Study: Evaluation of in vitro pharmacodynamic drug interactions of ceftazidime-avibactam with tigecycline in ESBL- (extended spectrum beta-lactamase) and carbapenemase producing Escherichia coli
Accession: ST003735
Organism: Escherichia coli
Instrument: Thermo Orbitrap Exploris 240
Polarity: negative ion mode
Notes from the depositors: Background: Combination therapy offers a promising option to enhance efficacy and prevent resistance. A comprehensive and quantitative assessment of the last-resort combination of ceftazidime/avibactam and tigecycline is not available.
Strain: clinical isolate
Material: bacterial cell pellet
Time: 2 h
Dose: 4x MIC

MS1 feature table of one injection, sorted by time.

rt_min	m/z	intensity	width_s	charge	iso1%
7.68	219.845	2.0e5	6	-	-
7.68	202.026	1.8e5	11	-	-
7.68	136.863	1.8e5	14	-	-
7.68	146.046	1.6e5	6	-	-
7.68	189.862	1.3e5	7	-	-
7.68	181.953	1.1e5	9	-	-
7.68	234.976	9.1e4	10	-	-
7.68	261.892	8.9e4	6	-	-
7.68	123.902	8.4e4	11	-	-
7.68	61.987	8.1e4	6	-	-
7.69	164.840	2.0e6	5	-	-
7.69	211.947	9.2e5	6	-	-
7.69	186.925	5.2e5	8	-	-
7.69	156.991	3.2e5	11	-	-
7.69	206.975	2.0e5	8	-	-
7.69	176.830	7.6e4	6	-	-
7.69	240.970	7.6e4	11	-	-
7.70	210.950	8.5e5	6	1	14
7.70	202.029	8.4e4	10	-	-
7.70	256.822	7.2e4	6	-	-
7.71	159.906	1.5e6	9	1	7
7.71	173.831	3.7e5	6	-	-
7.73	141.017	1.2e6	9	-	-
7.73	166.835	6.9e5	12	-	-
7.73	166.837	5.3e5	8	-	-
7.73	194.906	2.2e5	11	-	-
7.73	172.843	8.2e4	10	-	-
7.74	203.023	2.0e5	12	-	-
7.74	235.974	1.8e5	11	-	-
7.74	182.936	8.3e4	4	-	-
7.75	170.830	1.1e5	6	-	-
7.75	275.982	8.0e4	7	-	-
7.76	208.935	1.2e6	8	-	-
7.76	167.837	1.2e5	10	-	-
7.77	128.035	1.0e6	4	-	-
7.77	278.975	1.1e5	8	-	-
7.77	174.840	7.7e4	8	-	-
7.79	276.978	2.9e5	7	-	-
7.79	251.945	7.5e4	14	-	-
7.83	134.895	4.9e5	4	-	-
7.84	70.946	1.1e5	11	-	-
7.85	133.052	3.3e5	6	-	-
7.87	128.035	1.7e6	12	1	6
7.87	116.035	2.6e5	11	-	-
7.87	187.098	2.6e5	10	-	-
7.87	105.019	1.4e5	9	-	-
7.87	159.066	1.2e5	10	-	-
7.88	134.895	4.6e5	3	-	-
7.88	112.986	2.2e5	14	-	-
7.88	173.082	2.2e5	10	1	12
7.88	145.051	2.1e5	8	-	-
7.88	199.954	8.7e4	14	-	-
7.88	129.019	7.4e4	11	-	-
7.89	73.030	5.2e5	16	1	4
7.89	88.004	1.6e5	11	-	-
7.89	176.826	1.2e5	3	-	-
7.89	201.113	8.6e4	11	-	-
7.90	131.035	2.4e5	11	1	7
7.90	99.009	8.6e4	11	-	-
7.90	72.943	8.1e4	10	-	-
7.91	89.024	9.3e5	13	-	-
7.91	75.009	3.8e5	16	-	-
7.91	151.026	1.1e5	11	-	-
7.91	173.831	1.1e5	6	-	-
7.91	254.939	1.0e5	15	-	-
7.91	98.025	1.0e5	35	-	-
7.91	135.031	8.8e4	18	-	-
7.91	275.935	8.8e4	12	-	-
7.91	135.076	8.8e4	34	-	-
7.91	215.129	7.9e4	12	-	-
7.91	102.020	7.3e4	9	-	-
7.93	60.017	1.3e6	3	-	-
7.93	197.958	1.9e5	14	-	-
7.94	198.954	7.9e5	13	-	-
7.94	330.919	7.7e5	7	1	25
7.94	258.921	4.4e5	13	-	-
7.94	276.932	3.3e5	13	-	-
7.94	172.958	3.3e5	14	-	-
7.94	252.942	2.8e5	16	-	-
7.94	329.923	2.0e5	6	-	-
7.94	257.925	1.3e5	13	-	-
7.94	154.948	1.0e5	13	-	-
7.94	147.068	7.9e4	10	-	-
7.94	90.019	7.6e4	16	-	-
7.95	92.928	1.0e6	13	-	-
7.95	94.925	6.1e5	9	-	-
7.95	312.909	5.0e5	7	1	27
7.95	176.826	2.8e5	3	-	-
7.95	311.912	1.4e5	6	-	-
7.95	234.931	1.0e5	14	-	-
7.95	185.050	7.9e4	9	-	-
7.96	89.024	1.0e6	6	-	-
7.96	286.912	3.1e5	6	-	-
7.96	250.982	2.7e5	4	-	-
7.96	336.899	1.5e5	6	-	-
7.96	185.928	1.4e5	3	-	-
7.96	288.909	1.4e5	6	-	-
7.96	252.979	1.0e5	4	-	-
7.96	275.982	9.2e4	5	-	-
7.97	208.935	1.6e6	5	-	-
7.97	210.932	6.4e5	5	-	-
7.97	276.978	3.7e5	5	-	-
7.97	300.968	1.9e5	6	-	-
7.97	278.975	1.6e5	6	-	-
7.97	209.934	1.6e5	5	-	-
7.97	87.009	1.3e5	39	-	-
7.97	173.004	1.2e5	7	-	-
7.97	101.025	1.2e5	48	-	-
7.97	146.046	1.2e5	7	-	-
7.97	142.051	1.1e5	11	-	-
7.97	170.829	9.7e4	4	-	-
7.98	164.840	2.1e6	5	-	-
7.98	159.906	1.8e6	3	1	7
7.98	134.895	1.3e6	6	-	-
7.98	136.892	4.2e5	6	-	-
7.98	161.843	2.8e5	6	-	-
7.98	179.956	2.7e5	4	1	11
7.98	176.981	2.4e5	11	1	14
7.98	159.845	2.2e5	6	-	-
7.98	215.033	1.3e5	6	-	-
7.98	294.179	1.2e5	9	-	-
7.98	194.956	9.9e4	5	-	-
7.99	174.829	1.8e6	4	-	-
7.99	167.835	1.2e6	5	-	-
7.99	164.836	1.1e6	3	-	-
7.99	166.836	8.4e5	3	-	-
7.99	170.092	6.9e5	19	1	4
7.99	186.925	6.1e5	3	-	-
7.99	134.865	3.9e5	7	-	-
7.99	194.906	3.3e5	4	-	-
7.99	192.959	2.7e5	8	-	-
7.99	158.847	2.4e5	6	-	-
7.99	219.845	2.0e5	3	-	-
7.99	167.837	1.9e5	4	-	-
7.99	206.975	1.8e5	4	-	-
7.99	135.895	1.6e5	6	-	-
7.99	169.834	1.3e5	4	-	-
7.99	221.843	1.2e5	4	-	-
7.99	169.832	1.1e5	5	-	-
7.99	187.072	1.1e5	3	-	-
7.99	258.819	9.5e4	4	-	-
7.99	61.987	9.2e4	4	-	-
7.99	253.827	7.6e4	3	-	-
7.99	118.970	7.6e4	11	-	-
8.00	257.819	1.6e6	3	-	-
8.00	255.822	1.6e6	3	-	-
8.00	174.827	7.1e5	4	1	21
8.00	259.816	5.5e5	3	-	-
8.00	189.862	2.4e5	2	-	-
8.00	134.866	2.0e5	6	-	-
8.00	136.863	1.8e5	6	-	-
8.00	119.947	1.4e5	5	-	-
8.00	123.902	1.2e5	5	-	-
8.00	191.859	1.1e5	2	-	-
8.00	186.114	1.0e5	13	-	-
8.00	256.822	9.5e4	3	-	-
8.00	86.000	8.6e4	7	-	-
8.00	210.946	8.4e4	3	-	-
8.00	178.823	8.1e4	4	-	-
8.00	316.723	7.8e4	3	-	-
8.01	199.805	1.5e6	3	1	3
8.01	132.868	8.5e5	6	-	-
8.01	153.869	4.7e5	3	-	-
8.01	155.866	4.1e5	3	-	-
8.01	297.244	1.5e5	55	-	-
8.01	146.966	1.5e5	4	-	-
8.01	193.816	1.4e5	3	-	-
8.01	129.056	1.0e5	36	-	-
8.01	105.990	9.2e4	4	-	-
8.01	271.228	8.5e4	17	-	-
8.01	318.720	8.1e4	2	-	-
8.02	201.026	1.8e6	20	-	-
8.02	217.003	1.3e6	19	-	-
8.02	269.212	2.9e5	70	-	-
8.03	83.025	5.7e5	13	-	-
8.03	102.056	4.5e5	7	-	-
8.03	119.073	2.5e5	45	-	-
8.03	203.023	2.3e5	51	-	-
8.03	116.973	2.0e5	11	-	-
8.03	231.036	1.4e5	3	-	-
8.03	196.994	1.1e5	3	-	-
8.03	94.965	8.7e4	2	-	-
8.03	187.010	7.5e4	5	-	-
8.04	157.994	9.1e5	2	-	-
8.04	221.031	6.6e5	2	-	-
8.04	134.944	3.7e5	2	-	-
8.04	235.974	2.7e5	51	-	-
8.04	352.213	1.5e5	3	1	15
8.04	156.964	1.2e5	3	-	-
8.04	240.970	1.0e5	46	-	-
8.04	85.030	9.9e4	3	-	-
8.05	61.988	1.5e6	4	-	-
8.05	158.995	2.5e5	3	-	-
8.05	157.017	1.8e5	7	-	-
8.05	200.033	1.0e5	4	-	-
8.05	410.904	7.4e4	9	-	-
8.05	402.834	7.3e4	4	-	-
8.07	156.984	2.1e5	6	-	-
8.07	412.958	1.6e5	13	-	-
8.07	496.955	8.1e4	9	-	-
8.08	132.947	2.1e6	8	1	3
8.08	299.003	3.2e5	14	-	-
8.08	159.965	1.9e5	20	-	-
8.08	230.923	1.5e5	8	-	-
8.08	436.946	1.4e5	10	-	-
8.08	412.863	7.8e4	8	-	-
8.08	180.088	7.7e4	17	-	-
8.08	820.783	7.4e4	7	-	-
8.09	61.018	2.0e6	8	-	-
8.09	426.878	7.8e5	7	-	-
8.09	428.875	5.0e5	7	1	11
8.09	524.855	4.5e5	7	1	13
8.09	240.952	3.0e5	8	-	-
8.09	494.957	2.8e5	8	-	-
8.09	396.980	2.4e5	11	-	-
8.09	630.902	2.2e5	7	1	17
8.09	728.879	9.1e4	8	-	-
8.09	422.891	7.3e4	6	-	-
8.10	328.901	8.1e5	7	1	7
8.10	534.883	6.0e5	7	-	-
8.10	622.831	2.8e5	7	-	-
8.10	842.829	2.6e5	5	1	21
8.10	624.829	2.6e5	6	1	15
8.10	650.872	1.8e5	5	-	-
8.10	314.980	1.5e5	18	-	-
8.10	118.931	9.9e4	8	-	-
8.10	551.874	7.9e4	4	-	-
8.10	233.155	7.2e4	6	-	-
8.11	338.930	1.3e6	7	1	7
8.11	436.907	1.2e6	6	1	11
8.11	744.853	7.3e5	5	1	26
8.11	434.948	6.3e5	9	-	-
8.11	632.860	4.6e5	6	1	14
8.11	532.925	3.6e5	8	-	-
8.11	454.918	3.5e5	6	-	-
8.11	144.974	3.0e5	8	-	-
8.11	536.881	2.3e5	6	1	16
8.11	552.895	2.1e5	6	1	21
8.11	720.808	1.8e5	6	-	-
8.11	730.837	1.7e5	6	-	-
8.11	510.934	1.4e5	9	-	-
8.11	408.912	1.3e5	8	-	-
8.11	453.897	1.1e5	8	-	-
8.11	732.835	8.7e4	7	-	-
8.11	818.784	8.6e4	4	-	-
8.11	136.942	8.5e4	6	-	-
8.11	608.911	8.0e4	8	-	-
8.12	356.942	2.3e5	6	-	-
8.12	722.806	1.6e5	6	-	-
8.12	534.923	1.1e5	9	1	21
8.12	528.850	9.3e4	6	-	-
8.12	398.978	8.9e4	11	-	-
8.12	62.022	8.0e4	51	-	-
8.12	748.849	7.8e4	5	-	-
8.13	535.887	8.6e4	6	-	-
8.13	128.960	7.4e4	9	-	-
8.13	427.881	7.3e4	8	-	-
8.15	336.971	5.9e5	11	1	12
8.15	60.019	1.0e5	7	-	-
8.15	592.934	9.8e4	8	-	-
8.15	506.889	9.7e4	8	-	-
8.15	435.952	9.2e4	8	-	-
8.16	238.994	2.9e5	13	-	-
8.19	61.018	1.9e6	3	-	-
8.19	420.933	8.2e4	13	-	-
8.20	61.988	9.4e5	8	-	-
8.20	157.019	1.6e5	4	-	-
8.22	61.018	1.9e6	2	-	-
8.23	179.038	1.7e5	11	-	-
8.23	85.030	9.5e4	9	-	-
8.24	61.018	2.0e6	4	-	-
8.24	221.031	5.3e5	8	1	6
8.24	352.214	1.6e5	12	1	22
8.26	234.976	1.4e5	43	-	-
8.26	134.047	1.1e5	41	-	-
8.26	221.155	7.9e4	14	-	-
8.27	61.988	1.3e6	4	-	-
8.28	127.001	3.4e5	14	-	-
8.30	156.996	7.6e4	3	-	-
8.31	201.026	1.7e6	10	-	-
8.32	61.018	1.9e6	4	-	-
8.34	61.988	2.0e6	4	-	-
8.34	61.018	1.9e6	6	-	-
8.34	217.003	1.4e6	31	1	6
8.36	143.992	1.2e5	13	-	-
8.38	127.002	2.8e5	5	1	4
8.39	83.025	5.2e5	28	-	-
8.41	162.940	5.5e5	16	-	-
8.42	89.024	6.8e5	8	-	-
8.42	158.989	4.2e5	4	-	-
8.43	136.863	7.9e4	9	-	-
8.45	180.924	1.2e5	18	-	-
8.45	202.029	1.0e5	41	-	-
8.46	61.018	1.9e6	4	-	-
8.47	141.019	9.0e4	4	-	-
8.48	61.018	1.9e6	3	-	-
8.48	158.989	3.4e5	19	-	-
8.48	202.026	1.9e5	53	-	-
8.49	136.863	9.7e4	6	-	-
8.51	61.018	1.8e6	3	-	-
8.52	73.030	3.0e5	6	-	-
8.52	179.038	7.6e4	4	-	-
8.54	61.018	1.9e6	3	-	-
8.54	215.033	8.3e4	27	-	-
8.55	201.026	1.6e6	18	-	-
8.59	123.902	1.6e5	33	-	-
8.62	250.982	8.3e4	21	-	-
8.63	86.000	9.7e4	35	-	-
8.65	89.024	5.8e5	10	-	-
8.66	136.863	1.1e5	8	-	-
8.66	179.038	9.2e4	8	-	-
8.67	61.018	1.9e6	4	-	-
8.68	132.868	4.8e5	11	-	-
8.68	134.865	2.6e5	26	-	-
8.68	155.002	2.5e5	33	1	5
8.69	134.866	1.3e5	27	-	-
8.72	60.020	8.7e4	7	-	-
8.74	83.025	2.9e5	4	-	-
8.74	208.935	1.2e5	15	-	-
8.74	179.038	9.2e4	6	-	-
8.74	172.832	8.3e4	5	-	-
8.75	170.833	5.2e5	8	-	-
8.75	137.105	2.5e5	8	-	-
8.75	174.829	1.0e5	8	-	-
8.76	168.836	3.4e5	4	-	-
8.76	73.030	3.1e5	9	-	-
8.76	172.830	2.4e5	5	-	-
8.76	134.895	1.9e5	7	-	-
8.76	165.020	8.8e4	4	-	-
8.77	136.863	8.1e4	3	-	-
8.78	119.947	2.5e5	18	-	-
8.79	83.025	4.6e5	5	-	-
8.79	121.944	9.4e4	10	-	-
8.80	244.055	2.8e5	3	-	-
8.80	137.105	2.4e5	8	-	-
8.81	61.018	2.1e6	16	-	-
8.81	265.075	1.9e6	3	1	10
8.81	159.078	1.0e6	3	-	-
8.81	221.031	9.6e5	3	-	-
8.81	352.214	1.8e5	2	-	-
8.81	323.084	1.7e5	3	-	-
8.81	470.988	1.4e5	3	-	-
8.81	85.030	1.2e5	3	-	-
8.81	688.492	9.7e4	36	-	-
8.81	88.040	7.7e4	7	-	-
8.81	266.074	7.4e4	2	-	-
8.82	403.001	1.0e6	3	-	-
8.82	241.081	6.1e5	4	-	-
8.82	320.997	5.2e5	4	-	-
8.82	390.001	3.5e5	8	-	-
8.82	299.006	2.9e5	6	-	-
8.82	472.004	1.9e5	2	-	-
8.82	405.087	1.4e5	2	-	-
8.83	61.226	9.8e5	3	-	-
8.83	567.006	7.0e5	20	-	-
8.83	171.028	1.4e5	2	-	-
8.84	116.973	1.8e6	14	-	-
8.84	280.979	8.9e5	5	-	-
8.84	485.004	8.8e5	4	1	12
8.84	649.009	6.4e5	19	-	-
8.84	364.979	4.8e5	12	-	-
8.84	127.997	3.2e5	6	-	-
8.84	523.001	2.8e5	2	-	-
8.84	529.038	2.8e5	16	-	-
8.84	656.996	2.3e5	3	-	-
8.84	172.958	2.1e5	3	-	-
8.86	444.985	1.1e6	13	-	-
8.86	526.988	9.5e5	7	-	-
8.86	608.991	6.5e5	6	-	-
8.86	118.970	6.1e5	7	-	-
8.86	365.032	5.6e5	21	-	-
8.86	690.994	4.6e5	8	-	-
8.86	223.065	2.7e5	11	-	-
8.86	381.010	2.3e5	3	-	-
8.87	456.018	1.1e6	8	1	21
8.87	79.450	5.2e5	3	-	-
8.87	223.013	4.5e5	9	-	-
8.87	446.982	4.2e5	11	-	-
8.87	76.256	4.2e5	5	-	-
8.87	469.166	3.7e5	7	-	-
8.87	528.985	3.4e5	9	-	-
8.87	463.012	2.7e5	18	-	-
8.87	82.003	2.3e5	11	-	-
8.87	117.258	2.1e5	6	-	-
8.87	610.987	1.7e5	6	-	-
8.88	209.005	1.8e6	14	-	-
8.88	362.982	1.4e6	12	-	-
8.88	783.025	9.5e5	8	1	28
8.88	831.034	6.7e5	6	-	-
8.88	731.012	3.2e5	19	-	-
8.88	358.995	3.2e5	11	-	-
8.88	282.976	2.6e5	8	-	-
8.89	70.338	1.5e6	9	-	-
8.89	879.546	1.1e6	9	2	124
8.89	838.544	9.7e5	11	-	-
8.89	790.033	5.3e5	5	-	-
8.89	865.028	3.8e5	6	-	-
8.89	117.258	2.6e5	6	-	-
8.89	137.759	2.4e5	4	-	-
8.90	756.039	9.7e5	10	2	54
